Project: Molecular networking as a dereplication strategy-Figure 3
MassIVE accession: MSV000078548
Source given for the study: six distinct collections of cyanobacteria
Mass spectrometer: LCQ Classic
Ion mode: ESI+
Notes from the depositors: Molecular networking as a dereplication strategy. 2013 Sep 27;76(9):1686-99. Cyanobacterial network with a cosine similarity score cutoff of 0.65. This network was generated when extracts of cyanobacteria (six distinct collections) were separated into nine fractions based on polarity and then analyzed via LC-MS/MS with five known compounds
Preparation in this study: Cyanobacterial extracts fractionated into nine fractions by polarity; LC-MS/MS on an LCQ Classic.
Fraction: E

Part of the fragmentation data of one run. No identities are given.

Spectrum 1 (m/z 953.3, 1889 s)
555.1  3
594.1  2
595.2  7
596.3  2
615.1  26
616.1  11
627.9  34
629.0  15
673.9  18
675.0  8
893.2  100
894.2  55

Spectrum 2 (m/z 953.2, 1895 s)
555.1  6
556.0  2
594.9  7
615.1  26
616.1  8
627.9  33
629.0  16
674.0  19
674.9  7
866.2  2
893.2  100
894.2  54

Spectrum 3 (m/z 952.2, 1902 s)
555.0  9
594.4  3
595.2  7
615.1  32
627.9  32
673.9  16
893.2  100

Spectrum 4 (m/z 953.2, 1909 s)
555.1  7
556.1  2
593.2  2
595.1  4
596.2  4
615.1  23
616.1  10
627.9  30
628.9  13
673.9  17
674.9  5
893.2  100
894.2  40
951.4  2

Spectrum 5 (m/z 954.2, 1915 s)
556.1  2
589.2  3
594.5  2
596.3  5
615.1  6
616.1  20
617.1  8
628.0  11
628.9  25
629.9  8
674.0  6
674.9  21
676.0  8
866.3  3
867.4  2
893.3  2
894.2  100
895.2  39
907.1  3
954.4  4

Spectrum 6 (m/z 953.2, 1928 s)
555.0  6
594.4  4
595.2  8
596.0  4
615.1  31
616.1  14
627.3  2
627.9  41
629.0  16
673.9  26
675.0  9
893.2  100
894.2  59

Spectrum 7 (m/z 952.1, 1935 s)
555.0  6
594.4  6
595.3  6
615.1  30
627.9  26
673.0  3
673.9  8
893.2  100
952.2  2

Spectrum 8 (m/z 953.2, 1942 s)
555.0  6
556.0  3
593.3  4
594.9  9
615.2  28
616.1  13
627.9  38
628.9  19
673.9  24
674.9  7
866.1  2
893.2  100
894.2  54

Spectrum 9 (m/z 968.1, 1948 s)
612.3  2
643.1  100
644.0  46
682.0  3
689.0  88
690.0  28

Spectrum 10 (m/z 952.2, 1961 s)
555.0  7
595.0  8
615.1  31
628.0  35
673.9  17
893.2  100

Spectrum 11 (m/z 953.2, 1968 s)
555.1  5
556.0  2
594.3  2
595.1  6
615.1  25
616.1  13
627.9  33
628.9  18
673.9  23
675.0  6
893.2  100
894.2  52
907.1  3

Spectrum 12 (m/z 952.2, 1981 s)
555.0  8
594.6  5
595.3  5
615.0  30
627.9  29
666.8  2
672.8  3
673.8  14
893.2  100

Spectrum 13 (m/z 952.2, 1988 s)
555.1  9
594.2  3
595.1  7
615.1  31
627.9  23
673.1  5
673.9  18
893.2  100
919.1  3

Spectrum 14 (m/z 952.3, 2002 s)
555.1  7
593.6  3
594.5  3
595.3  4
615.0  31
627.9  35
673.1  4
673.9  17
893.2  100

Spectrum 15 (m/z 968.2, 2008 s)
643.1  100
644.1  31
688.9  97
690.0  32
966.5  2

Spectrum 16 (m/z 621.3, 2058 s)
520.2  2
561.2  35
562.2  8
575.1  1
589.3  6
590.3  1
593.1  1
621.2  100

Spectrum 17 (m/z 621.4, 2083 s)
515.2  1
520.2  8
534.1  1
546.9  1
561.2  34
562.2  17
587.9  1
589.1  9
590.1  2
593.2  1
594.0  1
621.2  100

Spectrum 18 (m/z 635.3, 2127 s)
534.2  2
561.2  41
562.2  9
563.3  2
588.3  1
589.2  7
590.0  1
607.2  2
635.2  100

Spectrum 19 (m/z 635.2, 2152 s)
473.3  1
519.1  2
520.1  1
533.5  2
534.2  2
561.2  40
562.3  9
563.3  2
575.2  12
589.2  6
589.9  1
593.3  7
602.9  2
606.8  1
608.1  2
635.2  100

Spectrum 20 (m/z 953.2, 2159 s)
588.2  2
615.1  75
616.1  24
628.1  3
629.2  4
643.0  5
673.3  5
673.9  100
675.0  44
867.6  3
877.9  3
892.6  5
893.2  47
894.3  32
920.3  2
942.6  3
953.4  9

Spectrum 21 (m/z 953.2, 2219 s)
615.1  53
616.1  32
673.9  100
675.0  33
866.3  2
893.2  33
894.2  21
907.0  4
920.1  3

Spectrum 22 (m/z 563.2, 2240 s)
407.4  1
436.2  1
462.2  1
463.0  1
463.9  1
477.2  1
517.2  1
518.2  1
535.3  8
536.2  6
563.2  100

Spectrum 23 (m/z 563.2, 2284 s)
348.7  1
436.0  1
461.3  1
462.1  2
463.4  1
464.2  1
489.0  1
517.3  2
518.2  1
535.2  12
536.2  10
548.7  1
563.2  100

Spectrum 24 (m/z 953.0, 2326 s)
358.2  5
543.1  3
615.1  54
616.2  6
628.0  21
640.9  2
647.5  9
672.2  6
673.1  9
674.0  43
674.9  100
787.3  3
821.1  15
870.5  13
893.1  21
894.3  15
907.3  3
908.3  4
920.8  21
935.4  9

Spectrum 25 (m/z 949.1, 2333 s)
380.9  7
610.0  8
611.2  6
629.4  14
637.1  21
650.7  19
660.1  23
670.0  65
671.0  100
675.7  19
801.3  8
907.1  14
931.0  7
949.4  24
